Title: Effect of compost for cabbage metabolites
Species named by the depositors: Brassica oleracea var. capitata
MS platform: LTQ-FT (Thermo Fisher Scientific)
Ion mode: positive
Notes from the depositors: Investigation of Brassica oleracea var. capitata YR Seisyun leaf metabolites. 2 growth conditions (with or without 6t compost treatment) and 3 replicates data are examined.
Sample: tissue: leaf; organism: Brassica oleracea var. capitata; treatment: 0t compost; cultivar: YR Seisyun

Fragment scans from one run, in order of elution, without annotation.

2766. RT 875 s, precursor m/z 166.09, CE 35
120.11/100

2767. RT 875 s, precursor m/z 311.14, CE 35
120.15/6
166.08/100

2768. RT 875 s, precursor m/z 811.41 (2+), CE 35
666.15/13
680.12/43
680.93/12
722.83/17
727.70/5
736.60/100
737.59/20
788.12/21
788.93/6
793.23/8
793.98/6
801.80/4
995.47/5
1065.53/9
1164.51/15
1165.56/11
1221.59/6
1222.63/6

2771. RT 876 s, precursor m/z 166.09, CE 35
120.08/100
149.15/4

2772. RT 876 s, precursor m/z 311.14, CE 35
120.13/6
166.10/100

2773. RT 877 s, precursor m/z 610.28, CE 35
195.12/15
236.17/7
365.23/11
366.18/6
368.15/12
397.21/100
398.25/33
436.14/15
437.11/4
448.21/98
449.29/37
577.27/22
578.26/13

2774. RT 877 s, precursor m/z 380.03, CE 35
311.94/100

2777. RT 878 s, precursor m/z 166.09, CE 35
120.11/100
149.14/5

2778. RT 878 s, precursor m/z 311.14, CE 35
120.16/5
166.13/100

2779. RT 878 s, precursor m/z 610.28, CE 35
195.13/15
236.21/8
365.27/13
366.27/4
368.18/13
397.24/98
398.23/32
436.11/15
448.20/100
449.21/31
577.30/21
578.36/12
592.25/5

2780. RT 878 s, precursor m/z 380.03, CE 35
311.93/100

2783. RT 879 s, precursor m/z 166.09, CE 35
120.12/100
149.12/4

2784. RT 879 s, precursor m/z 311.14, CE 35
120.12/6
166.11/100

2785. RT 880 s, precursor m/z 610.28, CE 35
195.10/13
236.12/6
365.25/11
366.28/5
368.20/11
397.25/100
398.31/28
436.24/14
448.23/99
449.23/24
577.29/20
578.41/8
592.20/5

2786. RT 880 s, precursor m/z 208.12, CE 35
88.95/9
133.07/15
134.19/13
138.17/48
145.25/10
146.12/22
147.22/9
151.18/33
152.18/38
162.08/16
164.50/6
166.13/13
167.05/100
180.14/13
184.79/35
187.65/19
190.13/68
191.13/26

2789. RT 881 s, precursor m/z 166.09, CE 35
120.10/100
149.08/4

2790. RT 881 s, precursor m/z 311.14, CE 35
120.22/6
166.12/100

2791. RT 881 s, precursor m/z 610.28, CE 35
195.10/15
236.26/8
365.27/12
366.23/4
368.16/11
397.25/92
398.26/25
436.09/15
448.24/100
449.24/24
577.28/22
578.23/9
592.22/5

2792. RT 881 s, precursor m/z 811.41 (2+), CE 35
665.77/5
666.50/8
680.03/46
680.99/11
722.66/13
736.61/100
737.45/18
788.09/15
793.12/7
793.90/4
1065.49/6
1066.46/4
1164.54/15
1165.57/11
1221.56/7
1222.56/5

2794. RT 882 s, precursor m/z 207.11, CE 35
89.17/22
133.13/44
145.09/36
151.10/100
189.15/14
190.06/11

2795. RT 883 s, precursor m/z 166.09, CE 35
120.22/100
149.12/5

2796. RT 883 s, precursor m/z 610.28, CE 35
195.11/16
236.18/7
365.27/11
366.22/5
368.22/11
397.26/99
398.26/31
436.25/12
448.21/100
449.20/28
577.29/22
578.36/9

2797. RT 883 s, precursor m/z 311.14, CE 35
120.24/6
166.08/100

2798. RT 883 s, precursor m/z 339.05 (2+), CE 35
145.17/26
199.05/5
210.06/100
264.09/22
274.11/34

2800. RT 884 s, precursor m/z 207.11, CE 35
89.21/25
133.10/58
145.19/34
151.12/100
189.06/15
190.02/10

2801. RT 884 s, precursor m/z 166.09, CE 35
120.11/100
149.09/4

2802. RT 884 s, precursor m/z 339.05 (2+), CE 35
145.18/25
199.14/5
210.03/100
264.01/19
274.07/30

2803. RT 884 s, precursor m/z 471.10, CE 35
179.20/7
256.23/4
267.05/7
274.12/4
308.15/26
325.08/6
342.02/100
396.07/65
453.16/20

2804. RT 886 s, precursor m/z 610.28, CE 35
195.11/14
236.15/8
365.19/11
366.25/5
368.26/13
397.28/95
398.35/30
436.11/17
448.23/100
449.26/31
577.26/20
578.40/10

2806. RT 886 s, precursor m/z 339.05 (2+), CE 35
145.14/23
199.20/5
210.08/100
264.03/19
274.08/31
